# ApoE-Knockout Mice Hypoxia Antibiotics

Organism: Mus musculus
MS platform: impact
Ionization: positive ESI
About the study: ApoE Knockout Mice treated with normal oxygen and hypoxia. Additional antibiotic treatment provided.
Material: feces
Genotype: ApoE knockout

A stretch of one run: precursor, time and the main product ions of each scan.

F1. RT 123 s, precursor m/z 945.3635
Major, >33%: 350.1154 / 160.0425. Moderate, 8-33%: 498.2877 / 480.2776 / 463.2685 / 462.2665 / 351.1187 / 191.0819. Minor, <8%: 499.2902 / 481.2789 / 464.2666 / 352.1123 / 337.2511 / 162.0398 / 161.0437.

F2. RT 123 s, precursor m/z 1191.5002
Major, >33%: 498.2870 / 480.2768 / 462.2671. Moderate, 8-33%: 1111.5464 / 1032.5881 / 1031.5858 / 1013.5768 / 516.2976 / 499.2896 / 481.2806 / 463.2691 / 337.2525. Minor, <8%: 1112.5463 / 1094.5310 / 1093.5291 / 1033.5907 / 1015.5836 / 1014.5792 / 995.5659 / 517.3021 / 500.2895 / 482.2737 / 478.2609 / 465.2734 / 464.2670 / 338.2556.

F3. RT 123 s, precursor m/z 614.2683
Major, >33%: 462.2662 / 337.2519. Moderate, 8-33%: 480.2755 / 464.2676 / 463.2686 / 338.2543 / 319.2414 / 227.1415 / 208.0629 / 126.0218. Minor, <8%: 498.2859 / 481.2795 / 465.2647 / 368.1892 / 354.1708 / 352.1559 / 320.2432 / 241.1940 / 229.1581 / 228.1468 / 227.1786 / 213.1630 / 211.1458 / 209.1316 / 199.1485 / 185.1311 / 159.1178.

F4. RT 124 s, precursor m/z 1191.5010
Major, >33%: 498.2874 / 480.2767 / 462.2666. Moderate, 8-33%: 1031.5835 / 1013.5756 / 516.2974 / 499.2915 / 481.2797 / 464.2685 / 463.2697 / 337.2517. Minor, <8%: 1191.5073 / 1113.5496 / 1112.5438 / 1111.5460 / 1094.5245 / 1093.5405 / 1033.5897 / 1032.5897 / 1015.5820 / 1014.5790 / 996.5436 / 995.5636 / 517.2990 / 500.2894 / 482.2782 / 465.2732 / 338.2552 / 126.0235.

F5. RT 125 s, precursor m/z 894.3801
Major, >33%: 480.2769 / 463.2704 / 462.2676 / 337.2531. Moderate, 8-33%: 499.2886 / 498.2846 / 481.2789 / 465.2683 / 464.2638 / 338.2536 / 319.2419 / 209.1333 / 126.0243. Minor, <8%: 638.7716 / 534.2068 / 514.2806 / 512.2723 / 500.2856 / 476.2390 / 464.1972 / 454.2621 / 408.2249 / 368.2011 / 356.1833 / 353.1602 / 352.1548 / 337.1752 / 318.1921 / 299.1412 / 295.2109 / 229.1638 / 227.1407 / 208.0680 / 176.0726 / 138.0585 / 135.1175.

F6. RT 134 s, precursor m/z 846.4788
Major, >33%: 462.2658. Moderate, 8-33%: 480.2756 / 464.2644 / 463.2682 / 337.2508 / 267.1726. Minor, <8%: 516.2969 / 499.2908 / 498.2856 / 482.2799 / 481.2791 / 366.1688 / 354.1693 / 352.1524 / 338.2545 / 332.1907 / 331.1877 / 320.2431 / 319.2404 / 319.2049 / 313.1798 / 285.1868 / 268.1786 / 227.1430 / 213.1637 / 209.1314 / 208.0618 / 159.1140 / 126.0211.

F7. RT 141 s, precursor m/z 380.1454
Major, >33%: 216.1370 / 201.1140 / 188.1056. Moderate, 8-33%: 217.1414 / 203.1228 / 202.1198 / 197.0798 / 189.1111 / 187.0968 / 173.0827 / 172.0757 / 160.0423 / 106.0650. Minor, <8%: 333.0913 / 301.1800 / 287.0854 / 259.0724 / 258.0969 / 225.1173 / 201.1628 / 201.0671 / 200.1199 / 187.0547 / 186.0993 / 174.0880 / 171.1025 / 171.0821 / 164.0683 / 151.0770 / 146.0577 / 135.0753 / 130.0508 / 115.0422 / 114.0349 / 107.0841 / 98.0584.

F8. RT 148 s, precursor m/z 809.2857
Major, >33%: 809.2844 / 299.1379. Moderate, 8-33%: 515.2239 / 411.1491 / 409.1393 / 369.1473 / 301.1193 / 300.1422. Minor, <8%: 773.2547 / 606.2183 / 597.2391 / 587.1822 / 585.1710 / 491.1670 / 475.1577 / 474.1633 / 429.1601 / 412.1518 / 365.1454 / 328.1388 / 327.1332 / 318.1214 / 317.1119 / 316.1346 / 315.1335 / 297.1248 / 287.1401 / 286.1322 / 283.1011 / 281.1267 / 278.1907 / 256.1180 / 255.1114 / 229.0977 / 227.0977 / 205.0971.

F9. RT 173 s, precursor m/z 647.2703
Major, >33%: 299.1384. Moderate, 8-33%: 647.2689 / 443.1786 / 441.1663 / 327.1331 / 301.1177 / 300.1420 / 255.1130 / 205.0967. Minor, <8%: 515.2267 / 444.1822 / 442.1706 / 413.1687 / 411.1485 / 383.1577 / 331.1269 / 329.1477 / 328.1369 / 326.1259 / 317.1147 / 303.1347 / 287.1395 / 286.1289 / 285.1210 / 283.1420 / 273.1229 / 271.1437 / 229.0957 / 207.1132 / 190.0857 / 189.1045 / 187.0862 / 162.0905 / 148.0738 / 136.0772 / 115.0395.

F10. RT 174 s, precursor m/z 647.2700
Major, >33%: 299.1385. Moderate, 8-33%: 647.2698 / 443.1790 / 441.1622 / 327.1335 / 301.1172 / 300.1417 / 255.1117 / 190.0870. Minor, <8%: 516.2325 / 444.1812 / 413.1707 / 383.1613 / 355.1607 / 331.1295 / 329.1480 / 326.1212 / 301.1467 / 287.1360 / 286.1293 / 285.1212 / 283.1070 / 281.1264 / 271.1408 / 271.1060 / 256.1146 / 229.0976 / 225.1029 / 217.0993 / 215.0810 / 205.0955 / 188.0696 / 187.0867 / 164.0954 / 148.0743 / 115.0386.

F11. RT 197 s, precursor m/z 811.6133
Major, >33%: 494.3212 / 184.0729 / 104.1073. Moderate, 8-33%: 496.3296 / 495.3235 / 477.3164 / 476.3158. Minor, <8%: 786.4559 / 734.1728 / 657.1004 / 643.2639 / 548.2403 / 498.1094 / 494.2562 / 482.3271 / 478.3232 / 476.2396 / 458.2477 / 457.7023 / 441.2212 / 429.8633 / 365.1918 / 318.6957 / 312.9908 / 311.2559 / 285.1553 / 283.1647 / 247.2062 / 216.1233 / 185.0768 / 163.1366 / 151.0364 / 147.1171 / 120.0835 / 105.1061 / 97.0651.

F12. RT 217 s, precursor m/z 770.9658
Major, >33%: 496.3380 / 184.0735 / 104.1068. Moderate, 8-33%: 653.3595 / 550.2603 / 497.3408 / 478.3289 / 282.0189 / 105.1106. Minor, <8%: 655.3668 / 654.3618 / 582.2460 / 551.2641 / 513.2444 / 512.2457 / 498.3464 / 494.2292 / 480.3311 / 479.3329 / 419.2577 / 391.9959 / 313.2717 / 258.1122 / 185.0777 / 86.0963.

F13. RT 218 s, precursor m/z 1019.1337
Major, >33%: 496.3387 / 184.0735 / 104.1070. Moderate, 8-33%: 522.3522 / 520.3258 / 519.3222 / 518.3196 / 497.3430 / 478.3307 / 460.2523 / 459.2487. Minor, <8%: 1019.1238 / 1016.6711 / 1015.6686 / 1014.6560 / 678.7676 / 654.3648 / 653.3530 / 551.2529 / 550.2588 / 523.3598 / 521.3282 / 518.4058 / 511.3625 / 510.3564 / 498.3472 / 479.3243 / 461.2584 / 313.2760 / 198.0883 / 185.0772 / 146.9801 / 105.1096.

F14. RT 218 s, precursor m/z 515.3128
Major, >33%: 459.2476 / 146.9819 / 104.1069. Moderate, 8-33%: 460.2511 / 313.2722. Minor, <8%: 478.3288 / 467.2076 / 415.2226 / 314.2768 / 296.9473 / 257.2464 / 240.1005 / 216.9806 / 184.0733 / 125.0008 / 86.0949.

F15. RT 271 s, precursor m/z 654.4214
Major, >33%: 165.0913. Moderate, 8-33%: 185.0805 / 173.1346 / 166.0942 / 153.0920 / 137.0974 / 86.0968. Minor, <8%: 573.2401 / 513.8817 / 483.3231 / 475.1328 / 427.1680 / 421.2047 / 393.3047 / 350.3170 / 339.2244 / 335.2662 / 334.0094 / 325.2301 / 285.2388 / 275.0378 / 259.1723 / 226.9379 / 217.1551 / 209.1979 / 203.1743 / 167.1030 / 165.0616 / 157.1295 / 149.0945 / 147.1149 / 141.0201 / 140.0410 / 121.0808 / 110.8836 / 85.0985.

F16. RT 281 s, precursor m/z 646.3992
Major, >33%: 470.3671 / 469.3638. Moderate, 8-33%: 199.0214. Minor, <8%: 646.3983 / 627.3829 / 471.3714 / 468.3551 / 165.0920.

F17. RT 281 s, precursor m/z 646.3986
Major, >33%: 470.3674 / 469.3639. Moderate, 8-33%: 199.0209. Minor, <8%: 646.3958 / 471.3670 / 468.3638 / 187.0714 / 181.0099 / 165.0897.

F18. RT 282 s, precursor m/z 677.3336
Major, >33%: 501.3022 / 484.2944 / 483.2890. Moderate, 8-33%: 660.3295 / 571.3058 / 543.3085 / 533.2889 / 520.3127 / 519.3135 / 516.2859 / 515.2780 / 503.2989 / 502.3019 / 499.3035 / 499.2661 / 485.2851 / 482.2790 / 481.2768 / 427.2251 / 395.0356 / 342.1306 / 337.0329 / 319.0252 / 317.1982 / 307.0247 / 291.0341 / 283.0188 / 279.0277 / 255.0287 / 248.9688 / 237.0217 / 165.0938. Minor, <8%: 532.2856 / 513.2804 / 480.2958 / 295.0284.

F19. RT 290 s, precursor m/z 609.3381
Major, >33%: 609.3391. Moderate, 8-33%: 525.3799 / 375.0959 / 181.0918 / 165.0909 / 121.0940. Minor, <8%: 607.3255 / 606.4563 / 562.3976 / 477.2318 / 476.0580 / 462.2778 / 446.7438 / 397.0759 / 325.2020 / 309.1036 / 290.1848 / 222.0894 / 213.1186 / 178.1321 / 177.1262 / 166.0936 / 140.0736 / 133.0854 / 131.0874 / 90.9816.

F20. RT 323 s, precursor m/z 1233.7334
Major, >33%: 366.1387 / 204.0869 / 186.0773. Moderate, 8-33%: 526.4790 / 367.1418 / 205.0883 / 144.0631 / 126.0541. Minor, <8%: 1054.1843 / 994.4044 / 949.7177 / 929.3555 / 849.7242 / 618.2401 / 607.3126 / 603.3724 / 572.8589 / 545.5187 / 544.4841 / 527.4490 / 517.3195 / 487.2723 / 485.2699 / 370.1448 / 366.0612 / 226.9510 / 206.0938 / 188.0840 / 187.0820 / 168.0643 / 140.0723 / 139.0606 / 138.0548 / 127.0467 / 104.0821 / 98.0585.

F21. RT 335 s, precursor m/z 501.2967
Major, >33%: 501.2955. Minor, <8%: 461.2672 / 403.0697 / 347.2652 / 342.7931 / 299.1978 / 292.0739 / 234.1826 / 199.0275 / 180.1711 / 170.9788 / 159.1178 / 145.0930.

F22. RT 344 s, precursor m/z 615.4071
Major, >33%: 336.1689 / 335.1667. Moderate, 8-33%: 463.2713 / 353.1752 / 352.1773 / 351.1609 / 334.1647 / 333.1524 / 333.1019 / 331.1432 / 241.0495. Minor, <8%: 612.7072 / 572.4774 / 462.2668 / 459.2511 / 390.0914 / 358.1788 / 354.1866 / 347.9639 / 335.1083 / 332.1429 / 313.1924 / 293.1301 / 283.0947 / 281.1125 / 281.0882 / 275.1206 / 255.2361 / 255.0682 / 247.0174 / 245.0386 / 232.8195 / 223.0461 / 213.0726 / 173.0055 / 157.1350.

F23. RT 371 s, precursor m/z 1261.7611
Major, >33%: 366.1394 / 204.0865 / 186.0764. Moderate, 8-33%: 367.1419. Minor, <8%: 573.5272 / 572.5231 / 554.5159 / 368.1395 / 205.0902 / 187.0801 / 168.0649 / 144.0667 / 138.0540 / 126.0544.

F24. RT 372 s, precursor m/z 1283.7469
Major, >33%: 1283.7454. Moderate, 8-33%: 367.1392 / 366.1416 / 204.0902 / 186.0760 / 93.0734. Minor, <8%: 1281.7247 / 573.5222 / 554.5154 / 446.3400 / 424.1117 / 366.0736 / 285.1895 / 205.0884 / 204.0623 / 183.0992 / 144.0646 / 138.0541 / 126.0524.

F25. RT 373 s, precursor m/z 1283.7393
Major, >33%: 1283.7405 / 366.1402. Moderate, 8-33%: 367.1437 / 204.0908. Minor, <8%: 651.3565 / 572.5083 / 554.4733 / 388.1105 / 368.1494 / 350.0361 / 205.0795 / 204.0563 / 186.0777 / 168.0679 / 138.0534.

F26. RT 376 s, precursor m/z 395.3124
Major, >33%: 395.3112. Moderate, 8-33%: 393.2920 / 299.1717. Minor, <8%: 379.2993 / 350.3304 / 327.2182 / 284.1815 / 254.1301 / 234.1309 / 230.9999 / 227.0207 / 217.1406 / 143.0614 / 59.0342.

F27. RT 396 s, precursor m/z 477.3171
Major, >33%: 410.3230 / 409.3322 / 382.3784 / 262.2864 / 258.1298 / 256.2971 / 256.2583 / 228.2178 / 185.1311 / 184.9469 / 179.0716 / 171.0137 / 155.0220 / 149.0293 / 147.0667 / 138.0120 / 137.0138 / 107.0827. Moderate, 8-33%: 200.9596 / 182.9518.

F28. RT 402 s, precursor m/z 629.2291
Major, >33%: 355.0686 / 343.1031 / 331.1025. Moderate, 8-33%: 374.0762 / 371.1033 / 359.0312 / 357.0642 / 356.0711 / 344.1013 / 341.0172 / 332.1038 / 315.1903 / 303.0198 / 299.0608 / 285.0059 / 225.0449 / 223.0618. Minor, <8%: 629.2370 / 373.0775 / 361.1195 / 361.0319 / 358.0655 / 349.1165 / 309.2810 / 301.0552 / 300.0578 / 285.9957 / 285.9063 / 283.0212 / 266.9963 / 266.2163 / 229.0447 / 226.0456 / 224.0656 / 155.0696 / 113.0710.

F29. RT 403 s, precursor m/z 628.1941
Major, >33%: 355.0696 / 331.1012 / 299.0616 / 285.0097 / 225.0440 / 223.0638. Moderate, 8-33%: 374.0827 / 373.0806 / 372.1030 / 371.0970 / 360.0242 / 359.0273 / 357.0703 / 356.0717 / 344.1054 / 343.1029 / 341.0108 / 332.1045 / 304.0233 / 303.0192 / 301.0628 / 300.0635 / 286.0122 / 281.0500 / 268.9772 / 266.9973 / 227.0429 / 226.0445 / 224.0650 / 167.0571. Minor, <8%: 446.1328 / 430.0865 / 361.0301 / 333.1056 / 282.0511 / 239.0952.

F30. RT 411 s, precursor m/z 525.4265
Major, >33%: 525.4255 / 507.4166. Moderate, 8-33%: 522.5449 / 511.3857 / 510.4173 / 509.4191 / 508.4178 / 507.3548 / 490.3102 / 442.3192 / 441.3047 / 273.1273 / 184.0678 / 171.0164 / 129.9659. Minor, <8%: 523.5422 / 523.3556 / 522.5892 / 509.3814 / 508.3376 / 506.4875 / 440.2587 / 439.3002 / 393.3073 / 381.3107 / 372.2193 / 274.1320 / 271.1311 / 253.0773 / 213.1041 / 203.0936 / 189.0163 / 182.1519 / 149.1217 / 99.0787.

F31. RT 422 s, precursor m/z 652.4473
Major, >33%: 436.3019 / 435.2992 / 218.1535. Moderate, 8-33%: 339.2281 / 219.1567. Minor, <8%: 650.5739 / 637.4039 / 636.4189 / 635.3652 / 616.1574 / 587.5508 / 437.3094 / 436.7743 / 436.2359 / 435.4791 / 376.2191 / 369.3522 / 341.2254 / 340.2271 / 311.2851 / 294.1367 / 283.2586 / 255.2456 / 224.0852 / 220.1570 / 219.1310 / 218.0887 / 216.1264 / 178.1237 / 175.1283 / 173.1364 / 169.0341 / 155.1117 / 151.1150 / 148.0747 / 135.1217.

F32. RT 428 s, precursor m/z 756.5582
Major, >33%: 756.5591. Moderate, 8-33%: 480.2797. Minor, <8%: 754.5093 / 753.5801 / 753.5418 / 594.5128 / 562.3130 / 520.2696 / 502.3420 / 499.2802 / 481.2753 / 465.2709 / 463.2568 / 462.2748 / 370.3098 / 355.2639 / 337.2500 / 336.9386 / 328.2734 / 319.2293 / 309.2158 / 307.2750 / 281.2285 / 227.0912 / 199.2047 / 187.1444 / 175.1432 / 170.0299 / 162.1389 / 150.1375 / 149.1304 / 148.0035 / 147.1247 / 144.0349 / 133.0910 / 126.0223.

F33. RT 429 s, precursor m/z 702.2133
Major, >33%: 355.0684 / 299.0607 / 223.0650. Moderate, 8-33%: 429.0833 / 373.0815 / 371.0988 / 361.0257 / 360.0234 / 359.0268 / 357.0649 / 356.0718 / 341.0162 / 309.2798 / 303.0219 / 301.0605 / 300.0602 / 285.0076 / 281.0504 / 268.9762 / 266.9992 / 225.0402 / 224.0663 / 167.0551 / 149.0404. Minor, <8%: 445.1149 / 431.0889 / 430.0938 / 344.0076 / 311.2943 / 304.0175 / 297.0802 / 287.0040 / 286.0087 / 239.0899 / 226.0417 / 117.0912.

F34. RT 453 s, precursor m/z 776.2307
Major, >33%: 359.0267 / 356.0704 / 355.0681 / 299.0619 / 223.0638. Moderate, 8-33%: 503.1077 / 430.0886 / 429.0898 / 415.0339 / 373.0819 / 372.1039 / 371.1006 / 361.0280 / 360.0257 / 357.0695 / 342.0117 / 341.0199 / 303.0207 / 301.0583 / 300.0601 / 297.0807 / 285.0074 / 282.0546 / 281.0508 / 239.0932 / 225.0429 / 224.0668 / 167.0571 / 149.0440. Minor, <8%: 416.0400 / 375.0695 / 304.0205 / 299.0159 / 283.0458 / 266.9978 / 167.0326.

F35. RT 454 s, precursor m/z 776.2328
Major, >33%: 429.0896 / 359.0287 / 357.0640 / 356.0710 / 355.0704 / 299.0610 / 223.0636. Moderate, 8-33%: 520.1449 / 445.1238 / 431.0743 / 430.0892 / 416.0260 / 415.0422 / 373.0834 / 371.1019 / 361.0218 / 360.0308 / 343.0096 / 342.0268 / 341.0154 / 304.0155 / 303.0159 / 301.0599 / 300.0561 / 297.0782 / 286.0120 / 285.0053 / 281.0490 / 268.9647 / 267.0011 / 239.0912 / 226.0438 / 225.0429 / 224.0639 / 221.0828 / 167.0570.

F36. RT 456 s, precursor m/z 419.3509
Major, >33%: 153.0540. Moderate, 8-33%: 154.0568 / 141.0562 / 125.0601. Minor, <8%: 417.4210 / 249.0763 / 162.0983.

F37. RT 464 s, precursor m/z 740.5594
Major, >33%: 740.5659. Moderate, 8-33%: 653.1874 / 501.4137 / 413.2773 / 348.8449 / 341.0854 / 255.2257 / 213.1129 / 211.0221 / 197.0240 / 149.0998 / 121.1006. Minor, <8%: 738.5901 / 738.5074 / 389.2488 / 212.1077 / 149.1321 / 117.0783 / 93.0673.
